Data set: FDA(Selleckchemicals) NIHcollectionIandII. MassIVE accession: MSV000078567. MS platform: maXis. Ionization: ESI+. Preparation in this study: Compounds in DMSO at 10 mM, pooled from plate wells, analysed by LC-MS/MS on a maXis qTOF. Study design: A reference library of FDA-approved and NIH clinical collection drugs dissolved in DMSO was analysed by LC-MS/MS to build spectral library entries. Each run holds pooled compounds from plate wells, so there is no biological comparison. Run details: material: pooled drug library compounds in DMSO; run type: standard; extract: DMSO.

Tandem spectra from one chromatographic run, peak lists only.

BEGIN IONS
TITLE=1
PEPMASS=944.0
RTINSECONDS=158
259.9 8
359.0 10
495.3 6
768.3 5
882.5 7
944.0 100
944.1 6
944.3 4
END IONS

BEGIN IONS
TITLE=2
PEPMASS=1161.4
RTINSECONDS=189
151.0 5
163.3 4
208.3 5
269.7 4
278.0 10
291.6 4
359.1 5
400.1 5
401.9 5
405.3 4
409.8 5
424.3 4
464.2 38
465.2 6
493.2 4
494.2 21
495.2 6
511.1 4
524.2 100
525.2 20
526.2 6
644.2 4
645.8 4
657.0 4
658.8 6
660.2 36
661.2 14
662.1 4
END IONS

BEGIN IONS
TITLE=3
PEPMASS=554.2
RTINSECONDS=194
101.1 8
142.0 8
192.1 13
199.1 9
272.0 8
276.1 28
278.0 44
278.2 9
282.6 11
296.1 13
298.1 11
301.7 10
312.7 9
332.1 13
333.1 8
361.2 8
362.1 52
387.1 10
393.1 8
419.4 9
439.2 14
463.0 8
464.2 12
480.1 11
513.1 8
524.2 100
525.2 53
526.2 11
END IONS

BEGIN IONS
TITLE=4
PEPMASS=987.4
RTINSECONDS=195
159.0 7
256.3 3
257.6 3
437.0 5
437.2 86
438.2 21
439.2 6
565.4 4
573.2 100
574.2 22
575.2 5
END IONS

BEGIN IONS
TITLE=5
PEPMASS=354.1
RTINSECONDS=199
51.8 4
64.8 4
74.2 4
80.7 5
81.0 4
107.1 4
112.0 4
117.0 24
124.1 5
140.2 4
141.6 5
181.1 4
186.1 19
230.2 4
234.0 13
234.1 5
252.0 5
260.0 41
261.0 11
263.0 4
278.0 15
278.1 4
279.0 4
279.0 8
349.3 5
350.3 4
350.8 4
354.1 100
END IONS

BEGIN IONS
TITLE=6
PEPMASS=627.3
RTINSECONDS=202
56.5 6
60.7 6
62.0 9
110.0 6
110.1 6
135.0 6
161.1 5
166.1 7
184.0 6
207.1 100
207.9 7
208.1 28
210.1 6
221.6 6
263.1 6
340.2 7
407.9 6
421.2 8
429.1 6
441.3 6
524.3 6
534.2 6
566.3 5
583.3 5
624.2 5
625.0 7
627.0 7
627.3 85
END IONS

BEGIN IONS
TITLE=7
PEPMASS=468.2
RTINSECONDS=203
343.1 32
344.1 5
345.1 7
369.1 83
370.1 25
371.1 10
468.2 100
END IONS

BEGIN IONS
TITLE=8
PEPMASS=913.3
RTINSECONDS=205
343.1 24
344.1 4
369.1 55
370.1 7
371.1 3
468.2 100
469.2 25
470.2 7
END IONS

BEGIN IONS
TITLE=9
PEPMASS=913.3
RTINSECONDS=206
160.6 7
190.3 6
195.6 8
270.4 7
343.1 23
344.1 5
344.1 9
345.1 5
346.6 7
369.1 28
371.1 5
446.2 5
467.9 7
468.2 100
469.2 14
470.2 10
490.2 14
491.2 5
492.2 6
502.1 5
527.9 5
781.8 6
785.0 5
804.5 7
834.8 5
855.8 6
909.6 7
END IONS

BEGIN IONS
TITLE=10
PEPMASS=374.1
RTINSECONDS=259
79.8 6
94.2 3
129.1 4
133.5 4
141.0 6
155.1 5
155.1 4
157.1 5
182.8 4
212.1 5
224.1 4
228.8 4
252.8 4
255.1 5
279.7 4
285.2 4
290.0 4
304.7 4
313.3 5
315.2 4
324.2 4
346.1 5
347.1 4
355.1 4
356.1 4
373.9 4
374.1 100
374.3 4
END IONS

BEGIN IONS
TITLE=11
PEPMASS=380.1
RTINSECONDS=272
139.0 8
141.0 8
142.0 3
163.1 3
178.3 3
179.6 3
191.1 3
211.9 3
217.0 3
226.9 3
227.6 3
244.0 3
249.1 3
269.1 3
271.0 3
280.3 3
281.2 3
329.9 4
334.0 3
336.1 8
337.1 4
338.1 7
343.7 3
345.2 3
362.3 3
376.1 3
377.2 3
380.1 100
END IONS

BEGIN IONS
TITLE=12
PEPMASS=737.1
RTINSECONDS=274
58.4 7
85.3 6
88.4 5
158.3 6
173.1 7
207.3 8
229.1 8
274.8 7
306.6 6
308.8 7
320.9 9
328.3 6
336.1 5
354.7 5
358.1 10
360.1 5
361.1 13
380.1 100
381.1 45
382.1 41
382.3 9
383.1 19
403.0 6
404.0 6
520.3 6
546.2 7
626.0 6
737.5 30
END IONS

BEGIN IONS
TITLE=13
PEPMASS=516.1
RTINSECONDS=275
140.0 3
209.6 3
209.9 3
223.1 4
250.6 3
257.5 3
288.1 3
291.1 3
309.4 4
322.3 4
338.7 4
347.9 3
359.9 3
390.9 5
391.0 36
392.0 6
393.0 12
417.0 18
418.0 7
419.0 7
420.0 3
448.7 3
473.1 4
475.1 3
479.1 3
492.3 3
511.8 4
516.1 100
END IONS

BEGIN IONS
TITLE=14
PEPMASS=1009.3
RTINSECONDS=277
369.1 3
371.1 4
391.1 32
392.0 4
393.0 8
394.1 3
395.0 4
417.0 20
418.0 3
419.0 7
495.2 4
516.1 100
517.1 23
518.1 44
519.1 9
520.1 4
538.1 3
END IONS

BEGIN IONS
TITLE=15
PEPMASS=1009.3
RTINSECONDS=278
391.0 33
392.1 4
393.0 10
417.0 13
418.0 3
419.0 6
516.1 100
517.1 29
518.1 34
519.1 11
END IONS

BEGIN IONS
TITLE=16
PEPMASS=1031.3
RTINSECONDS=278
242.4 5
334.6 4
350.6 5
377.9 4
391.1 8
392.0 6
435.0 5
462.0 4
462.1 5
511.2 4
516.1 19
518.1 6
518.2 9
532.1 4
533.2 6
536.1 5
538.1 100
538.2 4
539.1 36
540.1 39
541.1 4
541.1 7
556.1 6
644.1 4
667.1 4
734.1 6
918.9 5
944.0 4
END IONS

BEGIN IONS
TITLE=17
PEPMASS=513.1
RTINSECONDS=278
69.9 3
78.4 3
80.0 3
169.0 6
171.0 5
216.2 6
259.1 3
297.1 3
314.5 3
369.1 3
371.1 4
391.0 100
392.1 14
395.0 7
396.0 4
397.0 6
416.3 4
417.0 58
418.0 4
463.6 9
464.1 6
464.6 5
465.1 3
END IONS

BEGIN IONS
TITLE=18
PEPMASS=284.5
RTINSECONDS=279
79.1 8
139.1 8
151.0 9
174.0 9
176.3 10
180.0 8
189.3 8
194.0 8
200.0 23
204.0 8
213.5 8
214.5 16
215.5 8
217.0 8
222.0 24
222.5 10
223.0 8
224.5 10
231.5 16
235.0 8
240.0 8
266.5 10
266.6 12
266.9 8
275.6 100
276.1 22
276.6 8
284.6 9
END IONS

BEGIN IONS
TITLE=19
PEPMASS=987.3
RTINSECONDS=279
46.7 3
137.0 4
169.0 28
171.0 10
273.6 3
274.2 3
286.1 3
288.1 4
304.1 13
305.1 4
306.1 6
352.0 9
369.1 100
370.1 21
371.1 49
372.1 10
373.1 4
395.0 12
397.0 8
421.8 3
468.5 3
494.1 4
494.2 84
495.2 33
496.2 46
497.2 12
498.2 4
538.1 7
END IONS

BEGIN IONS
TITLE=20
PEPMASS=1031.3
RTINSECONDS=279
137.6 9
293.5 7
386.3 7
391.1 8
393.0 13
404.6 7
448.4 7
485.0 6
499.4 9
516.1 17
517.1 13
517.1 11
532.1 8
534.1 7
538.1 100
539.1 41
540.1 19
540.7 7
541.1 18
542.1 9
550.1 8
551.1 7
557.1 9
573.8 7
623.1 7
781.7 9
933.2 10
934.1 8
END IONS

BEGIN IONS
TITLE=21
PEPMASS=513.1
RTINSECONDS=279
169.0 3
270.8 3
304.1 5
369.1 3
391.0 100
392.1 9
393.0 3
395.0 9
397.0 3
414.0 5
417.0 23
425.0 4
463.6 5
464.6 9
END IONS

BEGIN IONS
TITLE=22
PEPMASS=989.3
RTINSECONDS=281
100.1 8
145.7 7
158.7 6
169.0 31
171.0 11
172.0 6
223.7 8
273.9 8
289.1 6
290.5 7
304.1 20
369.1 100
370.1 22
371.1 52
372.1 9
395.0 18
397.0 9
494.1 67
494.6 10
495.2 28
496.1 63
496.2 8
497.2 22
498.1 7
538.1 13
705.3 7
821.9 7
876.4 7
END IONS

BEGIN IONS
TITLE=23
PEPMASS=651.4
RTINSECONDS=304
106.2 10
124.0 7
127.8 7
178.7 7
188.6 7
201.2 9
281.2 6
306.7 8
334.9 6
335.2 6
335.3 6
337.2 100
337.3 6
338.1 6
338.2 28
339.2 14
339.3 6
354.9 6
355.2 27
356.2 5
357.2 6
363.3 6
379.9 6
416.8 7
519.0 6
566.6 6
569.1 6
651.4 8
END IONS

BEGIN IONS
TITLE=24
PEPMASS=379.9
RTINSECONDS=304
65.2 6
87.9 5
89.5 5
100.1 7
111.1 7
115.0 6
128.9 6
173.8 7
175.7 6
197.9 7
203.4 6
205.0 5
208.5 7
239.1 6
276.1 7
283.8 8
286.1 6
313.2 5
321.8 8
336.2 5
337.2 100
338.2 54
339.2 7
355.2 42
356.2 17
357.2 10
377.2 6
378.2 6
END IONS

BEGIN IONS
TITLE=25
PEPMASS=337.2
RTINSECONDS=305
102.0 2
102.1 3
125.0 4
132.0 3
143.0 3
151.0 5
200.5 4
222.7 3
226.2 4
226.9 3
226.9 3
245.0 3
247.0 3
248.4 4
253.1 3
254.0 3
263.0 4
271.6 3
274.8 3
278.2 3
288.5 5
317.2 3
330.8 3
335.1 3
335.2 3
337.1 13
337.2 3
337.2 100
END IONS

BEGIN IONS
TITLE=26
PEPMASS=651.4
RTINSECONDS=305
337.2 100
338.2 30
355.2 3
355.2 27
356.2 18
651.4 6
END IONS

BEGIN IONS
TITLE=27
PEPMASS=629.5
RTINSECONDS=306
79.9 4
97.1 5
98.1 5
109.1 6
109.1 5
145.1 6
145.3 5
146.7 4
180.4 4
219.0 5
224.4 7
253.5 5
255.2 5
279.2 5
297.1 6
297.2 8
298.2 5
315.1 5
315.2 6
315.2 100
316.2 21
317.2 6
317.2 10
320.2 4
404.5 5
424.9 5
472.9 4
591.5 4
END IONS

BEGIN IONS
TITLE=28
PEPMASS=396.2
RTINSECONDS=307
90.0 6
111.1 5
115.7 5
136.1 5
170.6 5
177.6 5
264.2 4
268.3 5
269.1 5
297.2 5
297.4 6
313.2 5
315.2 5
328.4 5
331.2 5
335.0 6
337.2 100
338.2 14
339.2 7
340.4 5
342.7 5
352.2 6
355.2 24
356.2 8
363.7 10
364.2 5
372.7 9
376.9 5
END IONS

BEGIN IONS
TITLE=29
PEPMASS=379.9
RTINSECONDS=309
56.0 3
134.3 3
145.0 3
250.6 3
262.8 4
298.8 3
327.9 3
332.5 5
336.5 4
337.2 100
338.2 22
339.2 7
348.9 3
355.2 30
356.2 11
365.2 3
END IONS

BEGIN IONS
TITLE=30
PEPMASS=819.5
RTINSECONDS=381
61.2 5
102.0 4
153.2 5
162.2 4
178.3 4
203.0 6
207.7 4
265.1 4
321.1 17
322.1 8
323.1 3
364.1 4
402.8 4
411.8 3
421.2 100
422.0 4
422.2 12
424.3 4
461.9 4
534.8 4
615.0 3
635.1 4
775.1 4
END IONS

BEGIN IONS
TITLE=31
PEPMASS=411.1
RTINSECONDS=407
46.5 4
60.2 5
60.8 5
61.0 5
98.2 5
217.1 5
231.0 4
250.2 5
252.1 5
261.7 4
274.0 4
299.2 5
301.1 11
302.1 5
319.2 4
333.6 4
335.2 5
352.9 5
371.1 5
371.2 7
376.7 6
382.8 5
383.9 5
395.4 5
408.1 6
409.2 4
411.1 100
411.3 5
END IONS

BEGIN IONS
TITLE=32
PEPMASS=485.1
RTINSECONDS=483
135.0 2
141.8 3
159.0 2
179.9 2
184.1 2
192.5 2
209.0 2
211.5 2
221.1 4
233.2 3
246.4 3
274.5 3
295.9 2
310.8 2
333.0 3
358.8 3
368.2 3
371.2 3
398.7 2
442.3 2
444.4 3
444.4 3
449.8 2
482.8 3
483.3 3
485.1 100
485.2 3
485.3 2
END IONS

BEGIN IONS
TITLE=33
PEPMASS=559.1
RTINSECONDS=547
111.0 6
216.2 5
227.1 7
249.9 7
264.1 7
287.2 8
289.0 7
300.9 5
301.2 12
301.2 8
302.2 6
320.9 6
347.3 6
380.8 5
387.7 7
425.0 5
446.8 6
485.9 6
491.3 7
499.5 6
505.5 9
528.8 7
556.3 7
557.3 5
557.5 7
559.1 100
559.3 5
559.4 25
END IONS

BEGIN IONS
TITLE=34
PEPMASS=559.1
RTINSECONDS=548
159.4 2
194.6 2
225.1 2
227.0 3
262.2 2
282.2 2
286.0 2
288.9 2
301.2 4
322.0 2
357.1 3
394.6 2
410.1 2
426.9 2
438.0 3
461.7 3
518.0 2
525.8 3
533.2 3
536.5 3
537.8 3
541.0 2
548.6 3
555.3 2
556.3 3
557.3 3
559.1 100
559.4 6
END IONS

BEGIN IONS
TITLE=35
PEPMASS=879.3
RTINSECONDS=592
116.1 6
144.0 6
159.0 6
172.1 30
173.1 7
216.9 6
223.2 5
226.9 7
257.3 6
266.5 7
271.0 6
274.7 6
294.9 6
464.3 6
470.0 6
470.0 6
471.1 100
472.1 37
472.4 7
473.0 6
473.1 58
474.1 18
475.1 14
536.8 6
542.9 6
634.9 6
642.9 7
702.9 6
END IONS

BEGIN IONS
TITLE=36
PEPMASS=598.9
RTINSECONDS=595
135.6 9
159.0 8
227.0 8
237.1 7
241.1 8
243.9 7
265.2 8
285.0 10
362.9 12
430.9 5
463.2 8
463.8 9
498.2 10
555.4 8
576.7 10
587.9 8
588.4 9
595.4 7
595.9 11
596.0 7
596.4 9
596.9 14
597.3 8
598.7 5
598.7 10
598.8 9
598.9 100
END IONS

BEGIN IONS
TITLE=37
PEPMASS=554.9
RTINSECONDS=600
148.0 11
159.0 8
171.1 12
175.9 8
211.1 8
216.9 14
220.9 9
226.9 9
233.2 10
243.6 8
297.3 9
417.2 11
419.0 12
430.9 8
442.3 9
443.2 8
454.3 12
470.8 8
475.3 9
489.3 14
501.4 8
515.3 8
518.8 9
543.9 9
552.0 8
552.4 10
554.5 9
554.9 100
END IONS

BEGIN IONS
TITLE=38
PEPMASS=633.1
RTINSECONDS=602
45.2 7
111.4 9
151.0 6
159.0 13
192.6 6
198.4 9
203.9 6
226.9 16
227.9 6
294.9 12
362.9 19
398.9 6
430.9 29
482.2 6
498.9 6
501.2 6
532.3 7
566.9 8
587.7 6
597.4 7
597.7 5
598.4 9
629.5 5
629.5 6
631.5 8
633.2 100
633.4 10
END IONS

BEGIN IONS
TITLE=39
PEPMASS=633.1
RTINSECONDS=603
52.6 5
125.4 6
126.0 5
159.0 12
211.3 5
221.9 5
224.1 5
227.0 12
268.9 6
271.1 5
283.3 5
294.9 8
362.9 23
373.1 5
430.9 12
477.1 5
498.9 5
518.0 7
553.7 5
563.4 5
598.4 5
598.9 5
602.9 7
631.4 7
632.9 8
633.2 100
633.4 10
633.5 5
END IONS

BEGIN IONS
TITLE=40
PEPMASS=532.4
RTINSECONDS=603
133.1 7
154.8 9
227.0 9
319.1 9
329.2 15
370.9 10
414.2 8
426.8 9
465.2 15
521.9 7
529.4 6
530.4 12
532.3 8
532.4 100
END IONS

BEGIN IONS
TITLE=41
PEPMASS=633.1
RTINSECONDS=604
68.6 8
135.1 8
150.0 10
159.0 15
227.0 25
227.2 10
266.2 8
271.0 8
293.9 11
294.9 10
329.2 15
362.9 22
400.3 8
430.1 8
430.9 15
431.9 9
498.9 8
520.2 9
533.4 8
559.1 8
579.1 10
599.4 10
603.8 10
631.5 11
631.5 10
633.1 100
633.3 8
633.4 14
END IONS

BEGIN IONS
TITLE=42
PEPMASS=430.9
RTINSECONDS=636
55.9 7
69.6 7
98.8 7
112.9 8
119.3 7
145.0 6
147.1 6
157.0 8
158.8 8
159.0 43
177.0 7
184.9 8
226.9 8
227.0 100
227.9 7
234.2 10
260.0 7
293.3 6
363.2 6
388.9 6
389.2 7
428.2 7
428.3 7
429.2 6
429.3 8
431.0 7
431.2 9
431.3 6
END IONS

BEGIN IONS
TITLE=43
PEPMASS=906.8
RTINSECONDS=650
97.7 11
102.6 11
148.0 10
159.0 18
216.9 11
227.0 100
271.0 11
286.9 10
301.2 12
311.3 9
362.9 42
369.2 12
379.9 10
430.9 34
431.9 9
435.2 9
447.8 12
448.0 9
487.2 9
498.9 32
527.3 10
566.9 28
604.3 10
634.9 35
702.9 26
770.8 14
770.9 10
792.9 9
END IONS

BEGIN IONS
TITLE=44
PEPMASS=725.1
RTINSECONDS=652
51.6 9
91.0 7
226.9 14
252.9 8
298.0 8
315.0 7
362.9 8
367.9 7
406.9 8
413.3 8
423.6 9
430.9 7
442.6 8
450.9 8
465.2 8
592.8 8
602.2 12
664.8 8
685.3 12
685.4 100
686.4 43
687.5 12
688.1 7
688.4 8
721.5 8
723.1 17
723.5 12
725.1 13
END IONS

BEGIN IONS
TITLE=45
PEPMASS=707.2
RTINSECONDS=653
159.0 8
176.1 6
201.0 7
226.9 28
235.1 7
238.9 6
298.9 6
301.2 7
302.2 8
311.9 8
362.9 6
363.9 6
403.3 7
417.8 7
423.5 8
430.9 20
441.3 7
466.5 7
495.3 12
497.3 14
501.1 7
513.5 6
566.9 8
569.2 7
663.5 15
705.5 9
706.8 6
707.2 100
END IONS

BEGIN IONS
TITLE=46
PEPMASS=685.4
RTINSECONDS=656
106.9 5
129.0 5
226.9 13
255.2 5
271.0 5
310.0 5
328.5 5
348.2 5
379.9 5
388.8 5
415.0 6
420.9 5
434.3 6
437.1 5
437.2 5
443.3 5
483.3 5
485.0 5
488.9 5
517.3 5
519.1 6
548.2 5
551.9 5
559.3 7
564.1 6
620.4 6
681.5 5
685.4 100
END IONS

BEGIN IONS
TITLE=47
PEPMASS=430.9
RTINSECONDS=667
48.4 5
69.1 5
70.4 5
89.7 6
94.6 4
96.7 4
100.6 5
108.0 5
110.2 5
119.5 5
132.4 5
159.0 22
159.0 8
177.0 4
179.8 5
184.9 5
219.8 6
227.0 100
228.0 7
284.8 5
294.9 7
311.3 4
351.2 6
362.9 5
428.3 6
428.4 9
428.4 5
429.3 10
END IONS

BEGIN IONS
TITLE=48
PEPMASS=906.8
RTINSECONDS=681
102.0 7
139.0 7
149.5 8
157.7 10
159.0 17
176.4 8
226.8 8
227.0 100
294.9 28
346.2 10
362.9 27
392.9 8
427.3 8
430.9 32
498.9 26
566.9 20
567.9 10
634.9 23
701.0 8
702.9 27
703.9 8
719.9 9
770.9 35
771.5 8
771.9 10
838.8 11
906.6 11
906.7 9
END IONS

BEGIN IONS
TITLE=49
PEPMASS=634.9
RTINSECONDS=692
78.9 7
135.0 8
156.8 6
158.7 7
159.0 22
223.8 7
227.0 100
228.0 7
241.0 6
267.2 6
294.9 14
295.9 11
302.7 7
318.5 7
323.3 6
361.0 6
362.9 74
403.3 6
419.0 8
430.9 37
431.9 10
498.9 26
564.1 7
598.4 7
598.9 6
599.4 6
631.4 8
632.9 8
END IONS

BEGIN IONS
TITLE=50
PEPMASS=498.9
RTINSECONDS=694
82.6 5
142.4 5
159.0 19
160.0 6
184.9 5
205.5 7
223.7 8
226.6 5
226.9 6
226.9 5
227.0 100
228.1 5
294.9 20
342.7 7
362.9 14
363.9 6
366.2 5
429.0 5
430.9 12
433.0 6
457.4 5
468.3 5
479.3 7
483.4 7
486.1 5
496.8 5
496.8 6
496.8 6
END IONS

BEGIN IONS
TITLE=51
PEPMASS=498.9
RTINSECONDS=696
74.3 8
78.3 7
91.3 7
159.0 23
160.0 7
161.0 7
169.0 7
179.3 7
184.9 7
213.2 9
226.9 9
226.9 100
228.0 8
294.5 7
294.9 24
297.0 7
297.0 7
362.9 13
363.9 7
367.2 9
434.3 11
461.0 12
466.5 9
495.4 10
496.3 10
496.8 14
497.2 8
497.4 11
END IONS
